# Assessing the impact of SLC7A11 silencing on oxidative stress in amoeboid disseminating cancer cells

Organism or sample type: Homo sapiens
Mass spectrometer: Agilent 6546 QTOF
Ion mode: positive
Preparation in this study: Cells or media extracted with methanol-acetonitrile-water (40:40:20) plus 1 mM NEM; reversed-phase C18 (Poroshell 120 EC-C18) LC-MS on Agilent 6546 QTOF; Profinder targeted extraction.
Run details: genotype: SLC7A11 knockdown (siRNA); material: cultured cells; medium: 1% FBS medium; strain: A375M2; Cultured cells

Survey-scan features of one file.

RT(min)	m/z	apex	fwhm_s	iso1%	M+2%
9.56	602.146	2.7e4	15	28	11
9.57	181.096	1.6e5	7	12	-
9.57	229.099	1.1e5	6	13	5
9.57	275.104	7.0e4	6	15	8
9.57	772.092	5.0e4	12	35	13
9.57	370.104	3.3e4	11	21	-
9.59	558.184	1.8e6	12	26	8
9.59	483.151	7.6e4	11	25	8
9.59	304.094	7.0e4	12	16	8
9.59	298.569	6.0e4	12	28	-
9.59	596.132	5.6e4	11	37	13
9.61	580.165	5.9e5	11	27	9
9.61	362.239	9.5e4	7	23	-
9.61	201.068	5.4e4	12	-	-
9.61	291.093	4.2e4	6	19	-
9.62	611.481	3.5e4	5	36	-
9.72	481.259	9.3e4	6	26	6
9.72	174.184	6.2e4	5	13	-
9.79	116.940	3.1e4	90	-	-
9.81	215.124	3.2e4	11	-	-
9.91	525.285	8.3e4	6	28	7
10.02	181.096	1.4e5	6	10	-
10.02	229.099	1.1e5	6	11	6
10.02	275.104	3.7e4	6	17	-
10.02	297.086	3.6e4	6	16	-
10.06	569.311	7.7e4	5	31	8
10.07	475.323	1.3e5	5	27	5
10.11	211.143	2.2e6	6	13	1
10.11	257.148	3.5e5	6	15	2
10.11	318.141	2.8e5	6	18	2
10.11	143.081	1.5e5	6	7	-
10.11	155.080	4.6e4	6	-	-
10.11	279.130	3.1e4	6	-	-
10.14	779.699	4.4e4	8	-	-
10.14	779.606	4.4e4	7	-	-
10.14	857.466	4.3e4	8	-	-
10.14	857.366	4.2e4	7	-	-
10.14	779.425	3.7e4	6	-	-
10.14	857.266	3.5e4	8	62	-
10.14	857.566	3.4e4	9	-	-
10.14	779.790	3.3e4	7	-	-
10.14	952.515	3.1e4	8	-	-
10.14	714.725	2.8e4	7	-	-
10.16	779.517	4.4e4	8	-	-
10.21	613.336	6.8e4	6	29	-
10.26	211.143	1.5e6	6	12	1
10.26	257.148	1.9e5	6	17	-
10.26	169.096	1.5e5	6	11	-
10.26	155.080	8.8e4	6	11	-
10.32	657.363	5.9e4	5	35	-
10.36	475.323	2.3e5	6	28	5
10.41	588.406	4.0e4	5	36	-
10.46	701.388	4.0e4	6	36	-
10.46	362.189	2.9e4	6	35	-
10.47	120.055	1.2e5	10	7	-
10.47	318.140	5.7e4	6	20	-
10.69	372.120	1.1e5	15	20	6
10.69	326.114	3.5e4	15	20	-
10.71	348.114	5.4e4	7	16	-
10.74	211.143	1.3e6	6	12	1
10.74	318.140	2.6e5	6	19	3
10.74	169.096	1.5e5	6	9	-
10.74	279.129	1.3e5	6	15	-
10.74	257.148	1.3e5	6	13	-
10.74	126.054	1.1e5	7	7	-
10.74	155.080	8.5e4	6	10	-
10.74	296.158	4.7e4	5	-	-
10.74	355.061	3.0e4	6	27	-
10.79	348.236	3.1e4	8	22	-
10.91	300.335	3.2e4	8	-	-
10.92	211.143	1.5e6	6	13	1
10.92	279.129	2.1e5	5	14	-
10.92	257.148	1.5e5	6	15	-
10.92	143.080	1.0e5	6	-	-
10.92	296.158	7.8e4	6	18	-
10.92	318.140	5.6e4	6	17	-
10.92	155.080	3.6e4	5	-	-
10.97	394.101	5.2e4	7	-	-
10.99	348.114	3.7e4	6	-	-
11.04	304.209	3.4e4	4	-	-
11.16	273.165	2.7e4	14	-	-
11.21	318.139	5.5e4	6	-	-
11.21	304.209	3.2e4	5	-	-
11.27	309.124	3.9e4	6	-	-
11.36	188.069	5.8e4	6	-	-
11.36	330.142	3.7e4	6	22	-
11.36	284.136	2.7e4	6	-	-
11.37	236.898	4.4e4	31	-	-
11.39	196.906	1.3e5	135	-	-
11.41	118.920	8.1e4	136	-	-
11.41	176.969	7.5e4	21	-	-
11.41	390.878	7.4e4	12	-	-
11.41	102.925	3.3e4	32	-	-
11.41	428.825	2.7e4	14	-	-
11.42	158.959	8.7e4	38	-	-
11.44	335.098	1.2e5	7	25	-
11.47	360.119	1.4e6	6	16	5
11.47	126.054	5.2e4	9	7	-
11.47	155.080	4.3e4	6	-	-
11.47	218.046	3.2e4	6	-	-
11.49	382.101	1.4e6	6	17	6
11.49	741.213	8.2e4	6	37	18
11.49	261.088	7.9e4	5	14	-
11.49	332.124	6.6e4	5	16	-
11.49	287.067	5.7e4	6	17	-
11.49	398.074	5.2e4	6	26	13
11.49	235.072	3.9e4	5	14	-
11.54	352.124	7.6e4	5	22	-
11.54	188.069	6.9e4	5	-	-
11.54	284.137	5.9e4	5	18	-
11.54	330.142	4.6e4	5	20	-
11.56	245.126	7.7e5	5	15	2
11.56	299.107	2.7e5	5	15	3
11.56	291.131	1.7e5	6	21	4
11.56	119.072	1.3e5	6	11	-
11.56	118.064	4.8e4	5	-	-
11.56	313.113	4.0e4	6	15	-
11.64	247.103	3.7e4	6	-	-
11.74	200.141	3.0e4	4	-	-
11.89	324.048	7.7e4	6	17	-
11.89	1200.344	2.9e4	6	-	-
11.91	1121.785	3.0e4	7	35	-
11.91	1120.186	2.7e4	7	-	-
11.91	1120.254	2.7e4	9	-	-
11.96	353.218	1.1e5	5	29	-
11.96	162.126	3.8e4	5	-	-
12.04	245.126	8.4e5	6	16	2
12.04	313.112	2.7e5	5	19	-
12.04	119.071	1.4e5	6	11	-
12.04	291.130	1.2e5	6	20	-
12.04	118.064	5.1e4	6	-	-
12.09	185.112	6.3e4	5	-	-
12.32	399.195	1.0e5	5	25	-
12.37	318.138	3.4e4	5	-	-
12.41	1022.532	7.4e4	12	-	-
12.41	1022.432	7.2e4	11	-	-
12.41	1024.630	3.9e4	11	-	-
12.41	1460.327	2.9e4	12	-	-
12.41	1138.697	2.7e4	13	-	-
12.41	1024.428	2.7e4	8	113	-
12.42	1277.913	6.7e4	13	-	-
12.42	1022.633	6.1e4	12	-	-
12.42	1022.331	5.9e4	12	67	-
12.42	1135.700	5.4e4	11	163	-
12.42	929.758	5.0e4	12	-	-
12.42	1277.537	4.8e4	10	143	-
12.42	929.576	4.7e4	12	-	-
12.42	190.084	4.3e4	5	-	-
12.42	1024.730	4.2e4	9	-	-
12.42	1278.288	4.0e4	13	-	-
12.42	1022.231	3.9e4	12	142	-
12.42	1138.364	3.8e4	12	-	-
12.42	929.484	3.7e4	11	-	-
12.42	1024.830	3.5e4	10	-	-
12.42	1024.529	3.4e4	10	66	-
12.42	929.393	3.2e4	10	-	-
12.42	1460.183	3.1e4	11	-	-
12.42	1460.470	3.0e4	12	-	-
12.42	1299.906	3.0e4	14	-	-
12.42	294.181	3.0e4	5	-	-
12.42	1135.588	2.9e4	13	273	-
12.42	1022.932	2.9e4	13	-	-
12.42	1138.252	2.8e4	12	112	-
12.42	1155.697	2.7e4	14	-	-
12.44	367.233	1.6e5	5	31	-
12.44	1135.812	7.2e4	11	105	-
12.44	1277.788	7.0e4	11	12	-
12.44	1277.662	6.4e4	12	85	-
12.44	929.667	4.8e4	12	-	-
12.44	372.148	4.4e4	6	-	-
12.44	929.847	3.8e4	12	-	-
12.44	1299.781	3.3e4	12	-	-
12.46	243.276	8.9e4	5	18	-
12.47	425.379	7.6e4	6	29	-
12.47	443.184	6.1e4	6	23	-
12.51	298.318	5.2e4	6	23	-
12.72	443.185	3.8e4	5	28	-
12.87	385.142	6.3e4	6	21	-
13.07	460.351	1.2e5	6	27	8
13.11	355.328	3.4e5	6	24	-
13.42	346.255	7.9e4	5	19	-
13.44	287.303	5.5e5	5	18	2
13.44	270.276	4.3e4	5	22	-
13.46	269.133	4.6e4	8	17	-
13.49	357.344	4.1e5	8	23	3
13.49	328.160	3.4e5	6	21	2
13.49	375.354	4.9e4	8	27	-
13.56	357.084	5.6e4	6	22	-
13.61	341.349	3.3e4	6	24	-
13.62	446.214	4.2e4	5	33	-
13.72	333.248	3.0e4	5	18	-
13.82	266.169	3.4e4	5	16	-
14.14	236.898	3.3e4	257	-	-
14.34	444.354	3.8e4	6	33	-
14.37	242.282	4.2e4	6	22	-
14.39	496.335	4.7e4	53	-	-
14.41	345.308	2.7e4	4	24	-
14.46	359.324	1.2e5	6	22	3
14.47	648.221	7.0e4	5	35	9
14.59	368.324	2.5e5	6	28	3
